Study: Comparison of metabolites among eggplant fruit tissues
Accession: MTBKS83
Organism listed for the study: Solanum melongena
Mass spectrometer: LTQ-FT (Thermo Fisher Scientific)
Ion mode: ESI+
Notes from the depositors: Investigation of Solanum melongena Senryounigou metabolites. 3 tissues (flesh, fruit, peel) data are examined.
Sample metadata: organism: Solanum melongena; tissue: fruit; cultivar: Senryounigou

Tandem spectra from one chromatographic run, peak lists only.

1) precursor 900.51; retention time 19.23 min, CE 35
882.54:100 883.53:47

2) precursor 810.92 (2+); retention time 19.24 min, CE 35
680.13:100 736.38:98 737.13:98 1164.60:36 666.11:32 788.16:27 723.11:21 1165.52:20 681.11:18 1221.65:17 1065.51:15 793.32:15 722.37:14 1222.61:13 994.59:11 727.77:10 794.15:9 738.15:8 1166.56:8 1223.66:6 308.29:5 728.52:5 1066.37:5 667.02:5 788.93:4 671.32:4 657.60:4

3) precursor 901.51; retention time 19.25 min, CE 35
882.57:100 883.51:49 884.52:15

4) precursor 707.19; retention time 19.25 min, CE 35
514.95:100 323.14:46 496.93:13 341.21:12 355.23:6 515.94:5

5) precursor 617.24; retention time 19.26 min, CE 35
425.27:100 311.21:100 599.23:93 600.23:32 426.19:18 187.14:16 408.36:14 571.41:14 407.43:12 263.14:10 583.55:10 312.20:9 265.26:8 293.34:7 443.36:7 500.34:7 572.43:6 264.04:5 301.22:5 275.12:5 553.15:4

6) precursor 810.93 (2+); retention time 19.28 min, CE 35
680.10:100 737.07:91 736.41:88 722.70:33 1164.61:31 666.07:26 681.05:20 1165.54:18 788.58:18 793.65:14 1221.61:13 1065.53:11 727.77:11 787.94:11 1222.70:9 994.48:9 738.03:8 793.00:8 1166.68:7 1066.47:6 666.96:5 308.30:5 995.54:4 723.53:4

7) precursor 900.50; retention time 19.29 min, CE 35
882.53:100 883.53:51

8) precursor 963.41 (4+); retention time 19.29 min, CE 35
933.44:100 1246.19:77 928.52:65 929.89:64 926.30:54 1237.81:48 947.95:46 1152.45:43 1240.15:35 935.14:33 943.66:31 940.68:30 1223.09:28 1222.31:27 1245.38:26 945.17:26 1247.38:24 921.54:24 1241.16:24 1151.67:22 938.45:22 900.87:22 1189.86:20 947.10:20 1189.03:20 1194.91:20 1216.45:20 1177.41:19

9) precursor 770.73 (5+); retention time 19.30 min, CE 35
934.85:100 930.38:70 931.20:23 935.74:22 920.19:17 941.29:17 754.56:15 748.49:12 916.91:12 912.78:11 927.04:10 929.20:9 936.68:9 932.94:9 942.20:8 920.96:8 744.22:8 925.48:7 906.72:7 926.34:7 756.40:7 922.18:6 937.75:6 915.68:6 753.10:6 747.41:6 923.19:6 952.09:6

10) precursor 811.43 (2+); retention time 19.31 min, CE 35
736.67:100 680.07:55 737.59:19 1164.63:19 722.61:16 788.16:15 666.12:14 1165.67:12 681.15:10 1221.66:7 793.29:7 727.85:7 789.14:6 1222.61:6 994.53:6 1065.50:6 1066.51:5 1166.69:4

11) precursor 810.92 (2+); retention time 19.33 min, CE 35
736.37:100 680.09:92 737.09:89 1164.61:31 722.60:31 665.90:21 1165.58:20 787.94:19 681.06:17 1221.61:15 1065.55:14 788.78:14 666.67:11 793.78:10 1222.63:10 723.56:9 738.10:9 1066.56:9 727.61:9 792.96:9 1166.62:7 994.57:7 1136.66:5 1223.67:5 995.54:4

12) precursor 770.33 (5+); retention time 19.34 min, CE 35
934.94:100 930.02:45 935.64:35 930.96:28 925.93:23 747.80:21 941.02:21 920.65:20 934.29:17 927.81:15 926.76:13 941.79:13 916.86:12 931.92:12 755.26:12 923.45:11 919.93:11 758.08:8 914.38:8 936.81:7 943.74:7 917.85:6 756.40:6 933.22:6 912.56:5 919.21:5 892.14:5 1191.29:5

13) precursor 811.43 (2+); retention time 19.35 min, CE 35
736.47:100 680.13:91 737.12:89 1164.62:31 722.69:25 681.12:23 1165.62:20 787.94:17 788.73:16 666.57:15 1065.49:13 793.31:13 1221.67:12 727.79:12 665.83:12 1222.63:10 738.02:9 794.15:8 1066.55:7 994.58:6 723.64:6 728.64:6 308.27:5 671.51:4 1166.68:4 682.07:4 439.21:4 1223.92:4

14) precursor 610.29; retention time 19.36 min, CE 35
448.29:100 397.28:99 398.28:27 449.27:24 577.33:23 195.19:15 436.22:13 365.28:13 368.32:9 236.24:8 578.29:7 450.27:5 399.30:4 366.32:4 395.41:4

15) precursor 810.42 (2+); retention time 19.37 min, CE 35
736.64:100 680.58:39 679.84:34 1164.55:24 737.55:23 722.66:22 666.12:17 787.93:14 1165.52:12 788.71:11 1065.51:10 1221.57:9 727.78:7 1222.65:7 1066.57:6 793.57:6 994.51:5 1166.50:4

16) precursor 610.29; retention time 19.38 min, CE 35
397.20:100 448.27:95 398.25:25 577.31:24 449.27:23 195.18:16 365.20:13 368.23:11 436.23:10 578.36:10 236.16:9 366.31:5 450.38:4

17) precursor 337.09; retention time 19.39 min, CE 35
163.05:100

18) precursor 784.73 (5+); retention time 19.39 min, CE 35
952.45:100 953.17:63 947.86:54 959.09:34 948.74:33 935.00:26 943.40:24 944.20:23 936.76:19 954.73:15 949.63:15 762.12:14 945.12:14 953.96:13 930.59:12 938.26:12 946.05:12 958.46:11 768.65:11 942.24:10 940.01:10 758.03:10 767.15:9 769.47:9 929.64:8 926.29:7 941.28:7 933.79:6

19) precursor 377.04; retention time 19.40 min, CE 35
308.03:100 310.03:79 309.21:18

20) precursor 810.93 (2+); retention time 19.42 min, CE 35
736.63:100 679.85:34 680.55:32 1164.62:19 737.58:18 666.06:18 722.59:16 788.63:13 1165.62:12 787.91:11 1065.64:10 727.73:10 1221.60:9 1222.58:7 793.63:6 792.84:5 1066.51:4 723.71:4 1166.62:4 794.65:4

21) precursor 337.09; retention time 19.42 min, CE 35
163.05:100

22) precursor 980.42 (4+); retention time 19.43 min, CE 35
963.09:100 1152.60:95 1195.55:78 953.80:77 952.55:77 958.71:66 1245.97:60 926.21:58 1263.60:58 1194.48:56 965.38:55 1269.72:55 954.86:54 964.47:49 943.40:46 947.59:43 1238.00:42 948.64:41 912.54:40 1240.64:40 1231.81:40 1253.87:38 1233.56:38 1246.92:37 1225.72:36 927.18:34 956.05:34 918.88:33

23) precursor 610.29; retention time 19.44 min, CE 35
397.28:100 448.28:90 398.29:25 449.29:24 577.32:24 195.17:16 365.22:12 436.26:11 368.29:10 578.30:8 236.15:7

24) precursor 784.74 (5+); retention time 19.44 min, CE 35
952.46:100 948.38:45 954.08:24 934.53:19 958.87:17 949.23:17 768.88:15 953.21:15 959.59:14 939.14:13 947.56:13 930.31:13 938.05:12 943.41:9 955.61:8 931.20:7 752.33:7 762.76:6 916.67:6 944.05:6 761.87:6 941.65:6 935.56:5 940.41:5 929.24:5 767.49:5 945.99:4 747.87:4

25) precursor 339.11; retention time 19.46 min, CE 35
147.05:100 164.12:6 163.08:6

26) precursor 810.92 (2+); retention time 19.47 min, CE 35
680.11:100 736.34:100 737.06:96 1164.51:35 788.16:33 666.16:32 722.68:27 681.13:20 1165.46:19 1221.62:17 1065.63:16 794.15:14 738.02:12 793.29:10 1222.65:10 1166.53:9 723.57:8 994.60:7 1066.63:7 727.67:7 671.45:6 308.37:6 789.08:5 667.01:5 1358.59:5 995.52:5 1223.53:4

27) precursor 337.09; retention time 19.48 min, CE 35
163.01:100

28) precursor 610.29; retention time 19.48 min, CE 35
397.24:100 448.30:99 577.30:32 398.25:25 195.12:21 449.34:19 436.25:13 365.32:12 368.25:11 578.31:9 236.11:6 399.25:5 366.33:5 450.27:4

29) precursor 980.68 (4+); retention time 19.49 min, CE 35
952.52:100 1269.54:68 955.40:56 1251.79:48 960.88:47 963.14:46 1246.80:42 1185.45:40 1245.87:40 948.06:39 1283.95:39 1173.81:37 953.27:35 896.72:34 1221.49:33 1241.42:32 1258.08:31 960.11:31 1239.25:30 1226.94:29 1200.26:29 951.73:29 1114.02:29 745.70:28 939.14:28 915.66:28 936.67:27 934.88:26

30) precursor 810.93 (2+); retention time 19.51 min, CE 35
736.63:100 680.14:64 737.62:21 1164.57:19 788.15:19 722.62:18 665.89:14 1165.64:13 681.05:12 666.70:11 1221.58:10 793.13:9 1065.44:7 727.80:7 1222.61:6 1066.56:5 794.05:5 994.52:5
